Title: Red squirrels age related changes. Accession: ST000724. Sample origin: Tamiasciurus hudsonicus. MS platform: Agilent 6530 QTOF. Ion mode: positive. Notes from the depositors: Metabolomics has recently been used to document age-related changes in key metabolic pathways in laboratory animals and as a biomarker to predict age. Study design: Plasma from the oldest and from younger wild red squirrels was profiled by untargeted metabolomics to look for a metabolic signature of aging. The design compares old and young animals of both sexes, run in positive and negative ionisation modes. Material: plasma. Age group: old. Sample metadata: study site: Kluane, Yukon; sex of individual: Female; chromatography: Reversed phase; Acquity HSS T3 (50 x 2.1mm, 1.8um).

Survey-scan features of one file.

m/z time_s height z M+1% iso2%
726.431 1354 6.0e3 1 51 -
724.434 1354 5.8e3 - - -
487.359 1354 5.8e3 1 33 -
649.419 1354 4.1e3 - - -
581.390 1354 3.4e3 - - -
382.704 1354 3.2e3 - - -
940.534 1354 3.0e3 1 70 -
950.545 1354 2.9e3 - - -
804.469 1355 1.9e4 1 45 -
900.523 1355 1.7e4 1 52 -
475.338 1355 1.6e4 1 30 -
261.221 1355 1.5e4 1 24 -
768.446 1355 1.4e4 1 46 48
772.465 1355 1.4e4 1 46 -
744.442 1355 1.2e4 1 42 -
850.523 1355 1.2e4 1 56 -
902.536 1355 1.1e4 - - -
790.477 1355 1.1e4 1 47 -
882.520 1355 1.1e4 1 62 -
794.465 1355 9.5e3 - - -
758.454 1355 9.2e3 - - -
634.405 1355 8.8e3 1 41 -
788.470 1355 8.5e3 1 49 -
756.445 1355 8.3e3 1 54 -
595.400 1355 8.2e3 - - -
710.432 1355 8.0e3 1 53 -
742.435 1355 8.0e3 1 54 -
580.396 1355 7.8e3 - - -
898.525 1355 7.8e3 1 64 -
786.466 1355 6.6e3 1 46 -
842.508 1355 6.6e3 1 58 -
916.530 1355 6.5e3 1 57 86
908.530 1355 6.2e3 - - -
818.484 1355 6.0e3 1 54 -
733.444 1355 6.0e3 - - -
333.152 1355 5.8e3 - - -
311.257 1355 5.8e3 - - -
792.463 1355 5.7e3 1 55 -
159.093 1355 5.5e3 - - -
879.735 1355 5.3e3 - - -
680.415 1355 5.1e3 - - -
816.494 1355 5.1e3 - - -
802.480 1355 4.9e3 - - -
934.540 1355 4.5e3 - - -
795.479 1355 4.5e3 - - -
932.540 1355 4.3e3 - - -
796.473 1355 4.2e3 1 56 -
301.212 1355 4.2e3 - - -
942.538 1355 3.8e3 1 59 -
491.333 1355 3.6e3 - - -
824.513 1355 3.6e3 - - -
243.211 1355 3.6e3 - - -
367.697 1355 3.5e3 - - -
913.550 1355 3.5e3 - - -
801.471 1355 3.3e3 - - -
907.534 1355 3.3e3 - - -
807.491 1355 3.2e3 - - -
781.456 1355 3.1e3 - - -
283.263 1355 3.1e3 - - -
952.549 1355 2.9e3 - - -
860.527 1355 1.6e4 1 51 -
852.533 1355 1.5e4 1 48 -
828.530 1355 1.3e4 1 49 -
894.541 1355 1.1e4 1 55 71
686.414 1355 1.1e4 1 41 -
879.542 1355 1.1e4 1 85 38
782.463 1355 9.9e3 1 45 52
910.541 1355 9.1e3 1 54 -
838.539 1355 6.7e3 1 59 -
761.464 1355 5.4e3 - - -
920.545 1355 4.7e3 1 53 87
707.457 1355 4.4e3 - - -
538.519 1355 3.3e3 - - -
342.680 1355 2.9e3 - - -
420.775 1356 1.7e4 - - -
858.527 1356 6.8e3 1 48 -
543.342 1356 1.7e4 2 61 -
632.392 1356 7.6e3 1 46 -
464.313 1356 4.8e3 - - -
619.297 1356 4.3e3 - - -
562.333 1356 3.3e3 - - -
451.317 1356 3.1e3 - - -
832.561 1357 1.5e4 1 50 -
552.331 1357 7.3e3 - - -
998.697 1357 6.9e3 - - -
537.373 1357 5.2e3 - - -
240.099 1357 4.4e3 - - -
184.073 1357 3.6e3 - - -
623.397 1357 3.3e3 - - -
962.575 1357 2.9e3 - - -
648.417 1357 1.2e4 - - -
504.314 1357 4.9e3 - - -
709.440 1357 4.7e3 - - -
399.309 1357 4.4e3 - - -
435.343 1357 3.3e3 - - -
702.431 1358 1.2e4 1 42 -
415.320 1358 1.1e4 1 32 -
762.457 1358 1.1e4 1 41 -
752.443 1358 1.0e4 1 44 71
487.357 1358 6.8e3 - - -
443.332 1358 6.6e3 - - -
437.302 1358 6.5e3 - - -
352.182 1358 6.3e3 - - -
816.484 1358 5.7e3 - - -
494.358 1358 5.2e3 - - -
726.439 1358 4.7e3 - - -
293.180 1358 3.8e3 - - -
358.693 1358 3.4e3 - - -
360.707 1358 3.2e3 - - -
458.748 1358 2.8e3 - - -
692.435 1358 1.5e4 1 44 -
892.533 1358 1.0e4 - - -
478.327 1358 4.8e3 1 36 -
282.656 1358 4.0e3 - - -
450.750 1358 3.1e3 - - -
720.441 1359 1.6e4 1 45 67
531.371 1359 1.4e4 - - -
714.429 1359 9.5e3 1 43 -
663.439 1359 8.8e3 - - -
273.666 1359 6.6e3 - - -
776.467 1359 6.3e3 1 57 -
775.454 1359 5.2e3 - - -
366.693 1359 5.0e3 - - -
903.540 1359 5.0e3 - - -
575.410 1359 4.8e3 - - -
619.428 1359 4.2e3 - - -
735.459 1359 4.0e3 - - -
936.548 1359 3.6e3 1 59 92
780.465 1359 3.4e3 - - -
870.543 1359 1.8e4 1 48 -
662.423 1359 1.8e4 - - -
353.266 1359 1.5e4 - - -
862.540 1359 1.5e4 1 50 65
282.279 1359 1.5e4 1 23 -
884.527 1359 1.5e4 1 50 -
886.540 1359 1.5e4 1 52 -
876.531 1359 1.3e4 1 53 -
606.411 1359 1.2e4 1 41 -
872.553 1359 1.0e4 1 50 -
904.549 1359 9.8e3 1 52 57
874.535 1359 8.3e3 1 55 -
888.551 1359 8.3e3 1 52 79
748.465 1359 8.2e3 - - -
926.537 1359 8.0e3 1 55 -
908.537 1359 7.6e3 1 53 -
168.982 1359 7.2e3 - - -
339.180 1359 5.8e3 - - -
924.531 1359 5.8e3 1 63 -
928.548 1359 5.7e3 1 54 80
347.665 1359 5.4e3 - - -
914.540 1359 5.4e3 1 50 -
922.552 1359 4.5e3 1 48 -
944.547 1359 3.8e3 1 58 91
636.589 1359 3.8e3 - - -
843.519 1359 3.5e3 - - -
771.456 1359 3.2e3 - - -
940.547 1359 3.0e3 - - -
835.535 1359 2.8e3 - - -
664.423 1360 1.9e4 1 29 -
419.315 1360 1.7e4 1 26 -
848.551 1360 1.5e4 1 49 -
730.452 1360 1.1e4 1 42 -
309.242 1360 9.6e3 - - -
626.396 1360 8.8e3 - - -
610.403 1360 7.7e3 - - -
698.417 1360 7.2e3 - - -
665.420 1360 6.9e3 - - -
719.437 1360 6.5e3 - - -
379.282 1360 5.7e3 - - -
321.239 1360 5.6e3 - - -
596.368 1360 4.5e3 - - -
101.965 1360 4.1e3 - - -
641.405 1360 3.7e3 - - -
964.654 1360 1.1e4 1 56 -
574.385 1360 6.1e3 - - -
600.360 1360 4.6e3 2 67 -
608.390 1361 1.8e4 - - -
312.161 1361 5.7e3 - - -
549.354 1361 4.9e3 - - -
289.650 1361 4.7e3 - - -
626.297 1361 4.0e3 - - -
311.664 1361 3.9e3 - - -
814.010 1361 1.0e4 2 86 -
808.030 1361 7.6e3 - - -
813.009 1361 3.5e3 - - -
548.828 1361 3.2e3 - - -
544.847 1361 3.0e3 - - -
551.831 1361 2.9e3 - - -
311.162 1363 1.2e4 - - -
291.648 1363 8.2e3 2 31 -
504.309 1363 7.8e3 1 31 -
291.152 1363 5.5e3 - - -
592.362 1363 4.5e3 - - -
339.668 1363 3.4e3 - - -
619.297 1364 5.8e3 1 48 -
330.683 1364 3.7e3 - - -
824.560 1364 1.3e4 1 53 -
459.809 1364 9.6e3 2 58 -
329.249 1364 5.2e3 - - -
791.494 1364 4.8e3 - - -
